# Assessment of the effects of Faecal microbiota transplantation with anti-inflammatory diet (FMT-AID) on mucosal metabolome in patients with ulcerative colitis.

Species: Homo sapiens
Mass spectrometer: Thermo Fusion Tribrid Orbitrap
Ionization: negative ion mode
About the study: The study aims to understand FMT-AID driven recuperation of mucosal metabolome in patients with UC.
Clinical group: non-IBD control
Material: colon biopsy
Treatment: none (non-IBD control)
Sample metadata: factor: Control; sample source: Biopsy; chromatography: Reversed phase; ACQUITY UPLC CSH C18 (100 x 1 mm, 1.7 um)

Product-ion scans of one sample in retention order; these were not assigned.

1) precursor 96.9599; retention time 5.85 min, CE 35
55.937(104)
78.959(3711)
79.957(5259)
96.960(10000)

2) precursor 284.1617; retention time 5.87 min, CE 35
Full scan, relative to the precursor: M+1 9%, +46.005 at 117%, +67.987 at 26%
53.012(4834)
61.988(8545)
78.108(5034)
82.969(5347)
127.088(6113)
130.087(9209)
153.030(5122)
185.863(4890)
284.162(10000)

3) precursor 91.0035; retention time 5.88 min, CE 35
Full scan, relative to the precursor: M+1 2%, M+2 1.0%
56.929(10000)
58.824(9370)
61.352(8530)
64.054(9897)
71.759(9351)

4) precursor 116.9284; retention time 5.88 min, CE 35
59.014(199)
71.050(147)
73.029(671)
99.925(10000)
100.926(136)
116.928(7563)

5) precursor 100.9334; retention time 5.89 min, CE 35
57.034(3840)
76.810(3628)
78.636(3401)
79.512(3159)
83.931(3762)
100.933(10000)

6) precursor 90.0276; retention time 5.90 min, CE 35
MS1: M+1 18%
73.889(2223)
90.028(10000)

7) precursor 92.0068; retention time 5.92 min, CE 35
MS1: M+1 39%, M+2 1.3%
50.800(9912)
56.689(8662)
63.229(8687)
66.556(8452)
77.041(10000)
81.858(8369)
85.084(8892)

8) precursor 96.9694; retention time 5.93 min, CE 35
56.973(204)
56.974(268)
56.988(224)
57.029(184)
78.959(8245)
79.957(10000)

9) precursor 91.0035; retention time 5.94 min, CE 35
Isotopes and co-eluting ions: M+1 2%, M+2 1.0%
56.379(8589)
59.567(8164)
80.707(10000)

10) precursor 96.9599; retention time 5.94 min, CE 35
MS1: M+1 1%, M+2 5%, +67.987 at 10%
78.959(3438)
79.957(4597)
96.960(10000)

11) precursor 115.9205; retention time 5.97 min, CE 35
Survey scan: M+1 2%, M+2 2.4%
77.916(573)
83.930(587)
97.931(860)
99.925(10000)
115.920(7158)

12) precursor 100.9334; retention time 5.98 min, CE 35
66.893(7549)
83.931(9321)
100.933(10000)

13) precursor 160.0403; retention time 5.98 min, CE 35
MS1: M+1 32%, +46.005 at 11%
54.080(498)
61.988(764)
89.088(616)
99.925(1716)
116.928(10000)
131.037(1267)
139.897(576)
141.928(932)
160.040(3025)

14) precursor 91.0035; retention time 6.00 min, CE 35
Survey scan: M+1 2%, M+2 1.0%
51.945(8735)
52.849(8223)
55.185(7891)
56.171(8140)
58.406(10000)
58.775(9922)
62.185(7544)
73.791(8765)
78.724(8882)

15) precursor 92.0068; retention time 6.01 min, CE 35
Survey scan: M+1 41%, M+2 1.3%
51.310(8286)
54.973(8154)
56.477(7612)
61.256(10000)
69.145(8735)
73.338(8281)
73.722(7603)

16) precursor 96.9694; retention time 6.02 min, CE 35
78.959(7507)
79.957(10000)

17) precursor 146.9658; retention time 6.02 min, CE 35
60.010(168)
61.988(10000)
101.058(209)
101.891(163)
102.932(326)
104.859(167)
141.167(163)

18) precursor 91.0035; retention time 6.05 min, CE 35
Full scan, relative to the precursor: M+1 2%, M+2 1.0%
64.118(10000)
67.028(9727)
77.190(8569)
81.948(9453)
83.995(8784)

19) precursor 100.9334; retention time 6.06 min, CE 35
59.973(5220)
77.933(5347)
83.931(5322)
100.933(10000)

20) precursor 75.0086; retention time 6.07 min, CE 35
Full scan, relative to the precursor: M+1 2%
75.008(10000)
75.011(1287)

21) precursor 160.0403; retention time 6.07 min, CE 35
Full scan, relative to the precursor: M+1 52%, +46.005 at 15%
99.925(1060)
116.928(10000)
121.107(528)
141.928(778)
160.040(1482)

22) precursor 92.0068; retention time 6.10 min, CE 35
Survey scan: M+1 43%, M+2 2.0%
50.800(9023)
62.037(8823)
64.257(9111)
81.356(10000)
83.050(8701)
89.881(9160)

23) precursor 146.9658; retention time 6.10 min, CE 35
59.014(183)
61.988(10000)
95.859(180)
101.024(199)
102.932(344)
105.039(156)
105.971(170)
130.974(164)

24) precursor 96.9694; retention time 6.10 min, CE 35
58.087(270)
78.959(7754)
79.957(10000)

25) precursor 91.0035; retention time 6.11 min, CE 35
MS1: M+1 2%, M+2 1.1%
52.191(8755)
52.293(8174)
61.235(10000)
61.505(8857)
73.362(9609)
75.524(8813)

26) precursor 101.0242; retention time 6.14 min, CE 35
53.188(7090)
57.034(10000)
63.586(6783)
82.326(7564)
83.931(9469)

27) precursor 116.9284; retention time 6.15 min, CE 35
59.014(103)
71.050(121)
73.029(655)
99.925(10000)
100.926(163)
116.928(7749)

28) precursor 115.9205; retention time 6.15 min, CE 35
60.967(762)
64.065(725)
94.026(684)
98.024(720)
99.925(10000)
115.920(8828)

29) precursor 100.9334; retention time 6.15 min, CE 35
57.034(5718)
78.083(5054)
96.099(4397)
100.933(10000)

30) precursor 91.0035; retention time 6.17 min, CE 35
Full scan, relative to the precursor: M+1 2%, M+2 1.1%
52.867(10000)
68.401(8423)
74.526(9946)
81.272(9053)

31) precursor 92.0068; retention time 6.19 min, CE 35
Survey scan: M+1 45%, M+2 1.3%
58.289(8394)
60.867(7598)
61.889(7681)
62.225(10000)
63.668(8213)

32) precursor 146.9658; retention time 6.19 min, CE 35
61.988(10000)
77.872(146)
100.933(167)
101.025(161)
102.932(291)
144.017(162)

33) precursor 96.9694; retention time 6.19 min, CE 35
78.959(7296)
79.957(10000)

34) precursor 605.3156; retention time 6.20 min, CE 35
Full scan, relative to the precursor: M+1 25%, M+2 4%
65.901(706)
78.959(10000)
82.001(744)
95.952(765)
96.969(2732)
111.009(706)
111.020(1138)
158.925(4563)
173.097(870)
174.170(779)
242.779(928)
272.956(2173)
275.743(919)
282.037(2122)
314.972(709)
376.838(958)
384.982(2162)

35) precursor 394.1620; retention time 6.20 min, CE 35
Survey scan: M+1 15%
81.082(2773)
87.008(6045)
127.051(5098)
128.035(10000)
149.961(3564)
149.968(4153)
149.977(5044)
149.984(7510)
149.992(5986)
150.001(5229)
164.071(4133)
184.072(3381)
202.226(3167)
253.021(2852)
312.360(3098)

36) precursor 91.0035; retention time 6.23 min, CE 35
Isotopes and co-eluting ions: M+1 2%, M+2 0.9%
57.696(8135)
64.150(10000)
65.079(9829)
70.136(9155)
77.929(9453)

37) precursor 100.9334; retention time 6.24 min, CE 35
52.816(4443)
58.553(3777)
59.216(4871)
59.685(4001)
62.174(4363)
88.233(4167)
89.046(4136)
91.149(4438)
91.724(4746)
98.236(4980)
100.933(10000)

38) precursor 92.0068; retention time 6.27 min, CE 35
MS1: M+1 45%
51.060(8267)
62.023(9351)
67.878(8135)
72.546(9590)
73.145(10000)
75.308(9048)
80.410(7817)

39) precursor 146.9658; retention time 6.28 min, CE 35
61.988(10000)
102.932(328)
118.099(165)
139.864(165)

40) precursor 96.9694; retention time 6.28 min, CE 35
56.992(208)
78.959(8269)
79.957(10000)
90.988(205)
